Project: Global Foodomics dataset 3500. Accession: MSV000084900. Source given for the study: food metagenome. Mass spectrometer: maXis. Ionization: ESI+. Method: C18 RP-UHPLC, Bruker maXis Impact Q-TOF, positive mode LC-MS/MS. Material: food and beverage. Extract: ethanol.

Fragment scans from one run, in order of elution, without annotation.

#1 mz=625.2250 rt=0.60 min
622.029  100; 623.032  23; 540.006  12; 558.017  4; 477.990  4; 393.970  2; 475.993  2; 455.986  2

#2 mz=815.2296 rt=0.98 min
188.069  100; 205.096  44; 307.082  28; 305.067  23; 287.052  19; 443.096  19; 189.074  18; 275.057  17; 425.088  17; 139.039  14; 317.064  13; 179.033  12; 263.052  11; 127.039  10

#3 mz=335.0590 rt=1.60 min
139.038  100; 147.043  81; 119.046  15; 140.038  14; 163.043  9; 228.983  8; 225.006  8; 255.016  8; 243.017  7; 261.028  6; 258.990  5

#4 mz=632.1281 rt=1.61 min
139.038  100; 307.080  60; 329.063  54; 181.048  14; 363.038  12; 289.067  10; 335.058  9; 308.083  9; 140.042  8; 151.039  8; 169.049  7; 381.049  7; 330.065  7; 344.066  6

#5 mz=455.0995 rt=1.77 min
139.038  100; 347.043  18; 365.054  16; 245.032  13; 227.023  10; 236.030  7; 239.021  7; 215.021  6; 140.042  6; 243.020  6; 329.036  5; 147.041  5; 377.053  5; 310.064  4

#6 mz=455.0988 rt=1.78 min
139.039  100; 365.053  28; 347.043  18; 227.018  13; 245.036  13; 123.044  12; 140.040  11; 197.012  11; 215.020  7; 236.032  7; 366.057  6; 329.031  5; 377.054  5; 147.041  5

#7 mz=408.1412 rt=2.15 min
241.076  100; 232.071  69; 217.069  48; 320.106  28; 235.080  17; 204.062  17; 166.044  13; 287.065  12; 194.079  10; 195.087  10; 175.049  10; 210.077  8; 153.042  8; 144.037  8

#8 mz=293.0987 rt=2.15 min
293.099  100; 147.044  31; 267.018  25; 269.030  11; 195.086  10; 193.067  9; 119.050  7; 268.997  6; 287.007  5; 237.029  5; 139.036  5; 91.054  5; 285.017  5; 138.064  5

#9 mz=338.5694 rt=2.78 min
147.043  100; 119.049  18; 148.047  11; 247.053  6; 195.087  5; 139.037  3; 91.054  3; 120.048  3; 123.043  3; 257.032  2

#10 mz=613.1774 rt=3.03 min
579.150  100; 195.087  78; 580.153  33; 441.173  13; 469.135  10; 153.127  9; 257.138  9; 196.090  9; 193.083  9; 279.090  8; 376.139  8; 373.182  8; 581.155  8; 601.133  6

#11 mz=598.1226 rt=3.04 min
449.084  100; 139.038  68; 257.041  64; 311.053  62; 195.089  54; 163.041  32; 409.095  29; 313.071  26; 375.038  24; 287.053  22; 465.055  21; 457.134  19; 483.069  19; 247.057  19

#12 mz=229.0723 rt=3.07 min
139.038  100; 123.043  54; 227.023  52; 215.023  41; 151.038  38; 197.011  34; 179.001  23; 150.030  20; 209.014  15; 140.041  13; 198.019  9; 219.018  9; 111.043  8; 182.993  8

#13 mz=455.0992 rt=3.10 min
139.038  100; 347.044  23; 365.055  23; 123.044  9; 227.023  9; 245.034  7; 366.060  6; 319.063  6; 273.075  6; 197.012  6; 165.054  5; 215.021  5; 257.031  5; 329.032  5

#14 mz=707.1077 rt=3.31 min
139.038  100; 289.071  69; 363.037  23; 515.052  21; 685.074  15; 345.030  15; 153.016  15; 163.038  12; 497.040  12; 205.051  11; 381.048  11; 151.037  10; 140.040  9; 290.072  8

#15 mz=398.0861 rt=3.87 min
287.054  100; 379.034  33; 237.028  26; 288.059  19; 361.021  16; 219.015  14; 201.006  10; 203.023  8; 151.076  7; 85.029  5; 201.162  5; 139.037  5; 380.039  5; 146.999  4

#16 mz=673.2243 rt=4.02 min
139.038  100; 179.069  80; 175.107  42; 163.039  24; 329.102  14; 191.071  13; 158.081  13; 153.019  11; 180.069  10; 257.077  8; 107.052  7; 671.344  6; 499.120  5

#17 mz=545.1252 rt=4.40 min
147.043  100; 365.074  22; 491.108  20; 237.028  13; 148.047  12; 347.067  10; 219.018  7; 509.115  6; 383.087  6; 329.057  6; 366.082  6; 119.049  6; 319.070  6; 201.010  5

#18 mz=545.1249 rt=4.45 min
147.043  100; 221.117  34; 543.316  30; 365.268  28; 365.075  25; 237.026  19; 303.085  17; 219.102  17; 491.109  14; 151.039  13; 219.018  13; 175.106  12; 373.164  12; 347.062  11

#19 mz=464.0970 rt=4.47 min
147.043  100; 395.030  18; 462.343  12; 282.281  10; 264.267  10; 300.289  9; 377.015  7; 119.049  7; 303.051  6; 303.083  5; 148.049  4; 91.056  4

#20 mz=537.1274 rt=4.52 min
147.044  100; 365.076  35; 491.110  15; 256.070  14; 237.026  12; 509.118  11; 137.056  10; 319.079  10; 139.036  9; 347.063  8; 153.018  8; 255.066  7; 291.036  7; 329.052  7

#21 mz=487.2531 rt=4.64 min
317.084  100; 485.198  78; 147.043  30; 135.119  16; 318.087  15; 203.179  12; 127.039  9; 229.071  8; 147.114  8; 221.189  7; 139.037  6; 109.102  6; 289.069  5; 145.050  5

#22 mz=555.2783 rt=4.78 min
555.280  100; 139.038  21; 333.081  17; 335.092  10; 184.072  6; 553.274  5; 149.053  5; 153.016  5; 137.060  5; 193.084  4

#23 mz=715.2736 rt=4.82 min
221.117  100; 139.038  81; 175.106  30; 233.118  26; 163.040  21; 301.068  16; 153.018  15; 371.152  13; 158.080  10; 151.039  10; 319.083  9; 222.121  9; 140.042  7; 137.059  7

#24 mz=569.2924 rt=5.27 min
569.293  100; 471.215  7; 139.039  6; 567.282  4

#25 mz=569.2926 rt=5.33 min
569.294  100; 567.279  13; 184.073  4; 139.037  4

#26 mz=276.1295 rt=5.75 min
274.274  100; 256.263  12; 106.085  10; 88.076  5; 257.263  3; 102.093  3; 230.247  3; 145.065  3

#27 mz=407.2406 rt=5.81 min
407.240  100; 405.225  8

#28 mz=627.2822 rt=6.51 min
627.280  100; 624.038  42; 567.255  14; 568.262  6; 625.039  5; 623.041  5; 542.010  5; 131.048  4; 159.115  4

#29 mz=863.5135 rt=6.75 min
861.496  100; 863.512  84; 860.485  21; 859.486  11; 184.073  9; 535.288  4; 569.296  3

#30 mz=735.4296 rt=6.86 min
735.428  100; 441.208  8; 535.282  6; 536.294  3; 733.410  3; 184.072  2; 333.243  2; 442.216  2; 391.249  1; 153.020  1; 475.301  1; 358.217  1

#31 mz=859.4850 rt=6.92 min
859.482  100; 857.465  20; 184.072  15; 597.486  8; 335.257  5; 535.299  5; 565.260  2; 551.273  2; 273.184  2; 598.489  2; 275.201  2; 549.270  2; 567.283  2; 349.240  2

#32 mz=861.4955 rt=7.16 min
861.497  100; 859.482  23; 184.073  9; 858.472  6; 551.285  4; 857.459  4; 597.487  4; 598.489  3; 335.255  2; 599.487  2; 622.031  2; 261.223  1; 259.151  1; 567.280  1

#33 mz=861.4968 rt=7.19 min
861.497  100; 859.481  47; 598.493  7; 184.072  7; 335.261  6; 551.286  5; 858.458  4; 597.487  3; 857.461  3; 552.285  3; 535.290  3; 599.493  2; 313.267  2; 773.446  1

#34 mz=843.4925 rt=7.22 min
843.487  100; 184.072  33; 535.287  6; 549.269  3; 335.261  3; 841.474  2; 536.293  2; 331.191  2; 333.233  2; 185.074  2; 828.545  1; 624.438  1; 625.442  1; 840.526  1

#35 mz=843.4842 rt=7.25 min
843.487  100; 184.073  21; 841.469  9; 535.288  4; 549.271  3; 335.258  3; 331.189  2; 550.274  2; 185.077  1; 273.181  1; 275.198  1; 291.195  1; 536.289  1; 347.226  1

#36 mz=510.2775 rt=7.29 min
339.289  100; 340.295  21; 367.179  13; 155.006  12; 247.083  12; 385.186  9; 123.116  7; 229.074  7; 265.250  6; 335.186  6; 401.178  6; 184.072  6; 349.164  5; 293.133  5

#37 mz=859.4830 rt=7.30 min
859.484  100; 857.468  39; 597.487  27; 184.071  17; 598.491  14; 335.259  9; 273.185  4; 551.279  4; 535.286  4; 313.275  4; 856.468  4; 519.285  4; 261.221  3; 599.484  3

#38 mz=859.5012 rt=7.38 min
517.389  100; 857.468  96; 184.074  63; 597.489  57; 335.258  48; 518.394  32; 239.164  26; 598.489  23; 499.377  16; 336.262  11; 519.399  11; 241.181  9; 425.344  9; 313.277  9

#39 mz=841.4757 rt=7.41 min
841.471  100; 184.073  18; 335.259  9; 535.287  7; 547.251  4; 329.173  3; 333.240  2; 291.190  2; 185.077  2; 625.444  2; 336.264  2; 259.150  2; 548.255  1; 643.447  1

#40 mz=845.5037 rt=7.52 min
845.503  100; 184.073  16; 843.488  15; 535.292  4; 313.273  3; 551.285  3; 842.470  3; 227.128  2; 536.290  1; 335.260  1; 841.468  1; 336.264  1; 349.238  1; 483.367  1

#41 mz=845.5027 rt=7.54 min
845.502  100; 843.486  9; 184.072  8; 535.287  5; 245.138  3; 551.283  2; 313.273  2; 227.127  2; 335.255  2; 483.366  1; 536.297  1; 552.283  1; 591.219  1; 842.478  1

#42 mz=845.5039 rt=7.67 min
845.502  100; 843.487  65; 184.073  17; 535.288  5; 551.282  4; 313.276  3; 335.255  3; 365.232  2; 273.183  2; 291.194  2; 603.465  2; 842.501  2; 533.275  2; 349.239  1

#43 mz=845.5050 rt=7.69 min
843.487  100; 845.502  83; 184.073  22; 551.287  6; 313.272  4; 519.291  4; 533.272  4; 291.194  4; 275.197  3; 365.229  3; 273.184  3; 535.292  3; 842.487  3; 552.288  2

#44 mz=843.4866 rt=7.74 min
843.486  100; 184.073  19; 335.258  13; 841.471  9; 519.296  7; 336.264  4; 365.234  4; 533.273  3; 269.175  3; 535.287  3; 273.183  2; 551.280  2; 625.443  2; 529.393  2

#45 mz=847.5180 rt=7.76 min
847.518  100; 845.501  61; 844.491  30; 843.486  12; 184.073  8; 519.292  5; 569.291  3; 520.296  2; 335.260  2; 573.490  2; 313.277  2; 351.212  2; 253.143  2; 567.279  1

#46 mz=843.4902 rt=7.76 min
843.487  100; 184.073  20; 335.256  17; 519.293  11; 841.470  11; 336.261  4; 365.230  4; 275.203  3; 569.292  3; 551.279  3; 229.140  3; 432.243  3; 291.197  3; 535.291  3

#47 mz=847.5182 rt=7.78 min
847.517  100; 845.501  83; 844.491  24; 843.488  12; 184.072  9; 519.293  8; 313.277  3; 569.293  2; 351.216  2; 432.245  2; 520.296  2; 573.487  2

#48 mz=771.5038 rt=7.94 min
609.450  100; 610.456  46; 771.503  26; 611.460  12; 591.439  6; 595.469  5; 597.490  5; 517.402  5; 145.101  4; 607.437  4; 313.268  4; 335.260  4; 501.354  4; 596.477  3

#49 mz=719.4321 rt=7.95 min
719.435  100; 597.488  92; 598.491  22; 519.289  11; 595.473  10; 335.259  10; 441.206  8; 184.073  7; 135.115  7; 261.218  6; 183.041  6; 263.236  6; 337.273  5; 596.477  5

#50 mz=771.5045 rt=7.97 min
609.451  100; 610.454  48; 771.506  26; 611.462  11; 517.403  6; 591.441  6; 535.415  4; 592.440  3; 607.434  3; 185.131  2; 119.085  2; 518.405  2; 133.099  2; 184.072  2

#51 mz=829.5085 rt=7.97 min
829.507  100; 573.487  47; 184.073  29; 574.492  14; 535.288  9; 313.272  3; 239.236  3; 536.292  3; 185.076  2; 121.101  2; 335.260  2; 261.218  1; 135.117  1; 827.488  1

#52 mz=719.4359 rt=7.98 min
719.434  100; 597.488  62; 598.490  15; 519.291  11; 595.472  10; 441.212  9; 335.256  7; 263.237  5; 184.074  5; 183.039  4; 135.116  4; 261.221  4; 123.116  3; 337.272  3

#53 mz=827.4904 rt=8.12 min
827.492  100; 184.073  38; 573.488  33; 335.258  10; 535.288  6; 825.482  4; 341.305  4; 533.274  4; 483.398  3; 336.257  2; 109.100  2; 149.130  2; 309.205  2; 313.276  2

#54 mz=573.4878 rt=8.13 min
573.487  100; 133.086  21; 121.096  17; 107.086  17; 93.070  15; 571.394  12; 95.086  12; 109.102  12; 177.112  11; 187.148  11; 89.061  11; 147.116  11; 105.070  9; 122.105  9

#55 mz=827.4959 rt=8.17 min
827.493  100; 184.073  49; 573.489  38; 335.258  9; 535.289  7; 313.274  5; 533.282  4; 825.483  4; 185.076  4; 336.257  3; 261.221  3; 239.238  2; 273.184  2; 824.556  2

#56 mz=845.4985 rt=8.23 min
845.504  100; 843.490  28; 184.073  24; 573.487  10; 842.474  7; 313.275  7; 585.449  7; 273.184  6; 519.293  5; 349.199  5; 567.279  4; 520.298  3; 347.220  3; 841.463  3

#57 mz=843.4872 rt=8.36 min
843.487  100; 184.072  24; 841.482  11; 335.262  4; 313.270  4; 347.180  4; 519.300  4; 719.399  3; 840.513  3; 573.484  3; 273.181  3; 520.303  3; 757.455  3; 565.262  3

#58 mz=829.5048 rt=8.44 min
573.488  100; 829.508  62; 574.491  27; 827.492  26; 184.074  22; 826.481  12; 313.274  6; 519.294  5; 261.218  4; 273.187  4; 239.237  4; 825.484  4; 347.221  4; 575.490  3

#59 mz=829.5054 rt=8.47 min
573.488  100; 826.481  47; 829.508  36; 184.073  35; 574.491  28; 827.489  23; 825.475  13; 313.273  8; 273.186  7; 519.294  6; 239.237  5; 347.223  4; 329.173  4; 109.100  2

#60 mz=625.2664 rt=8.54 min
622.029  100; 623.031  22; 540.006  12; 625.265  6; 477.988  5; 558.016  4; 475.995  3; 538.259  3; 393.969  3; 565.244  2
